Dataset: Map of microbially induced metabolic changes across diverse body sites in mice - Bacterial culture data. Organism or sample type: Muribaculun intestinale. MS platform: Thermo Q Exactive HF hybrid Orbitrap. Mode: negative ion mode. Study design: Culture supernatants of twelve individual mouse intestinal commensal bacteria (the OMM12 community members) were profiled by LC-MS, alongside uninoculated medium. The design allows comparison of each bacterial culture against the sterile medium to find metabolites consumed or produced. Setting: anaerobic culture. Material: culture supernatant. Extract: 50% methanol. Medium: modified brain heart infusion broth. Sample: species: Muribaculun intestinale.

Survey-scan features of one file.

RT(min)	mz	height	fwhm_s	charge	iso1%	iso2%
6.71	218.800	2.0e4	7	-	-	-
6.71	240.792	1.7e4	7	-	-	-
6.71	120.928	1.7e4	7	-	-	-
6.71	159.844	1.7e4	3	-	-	-
6.71	180.859	1.6e4	8	-	-	-
6.71	650.495	1.6e4	6	-	-	-
6.71	392.748	1.5e4	11	-	-	-
6.71	199.857	1.4e4	6	-	-	-
6.71	222.794	1.3e4	6	-	-	-
6.71	550.552	9.6e3	4	-	-	-
6.71	232.931	9.5e3	5	-	-	-
6.71	215.885	9.4e3	4	-	-	-
6.71	434.635	9.4e3	4	-	-	-
6.72	340.735	8.3e4	9	-	-	-
6.72	442.675	7.1e4	9	-	-	-
6.72	518.604	6.5e4	9	-	-	-
6.72	217.029	5.5e4	7	-	-	-
6.72	502.630	5.5e4	10	-	-	-
6.72	234.847	4.1e4	13	-	-	-
6.72	221.902	3.9e4	9	-	-	-
6.72	418.661	3.7e4	8	-	-	-
6.72	274.791	3.6e4	9	-	-	-
6.72	215.867	2.9e4	9	-	-	-
6.72	562.586	2.7e4	9	-	-	-
6.72	414.667	2.5e4	6	-	-	-
6.72	200.047	2.4e4	4	-	-	-
6.72	580.557	2.3e4	9	-	-	-
6.72	464.640	2.2e4	9	-	-	-
6.72	362.700	2.2e4	5	-	-	-
6.72	420.658	2.0e4	7	-	-	-
6.72	164.796	2.0e4	6	-	-	-
6.72	590.539	1.7e4	5	-	-	-
6.72	636.518	1.6e4	8	-	-	-
6.72	170.855	1.3e4	5	-	-	-
6.72	216.035	1.3e4	11	-	-	-
6.72	394.007	1.3e4	7	-	-	-
6.72	511.920	1.2e4	5	-	-	-
6.72	509.923	1.2e4	6	-	-	-
6.72	582.554	1.1e4	5	-	-	-
6.72	408.722	1.1e4	8	-	-	-
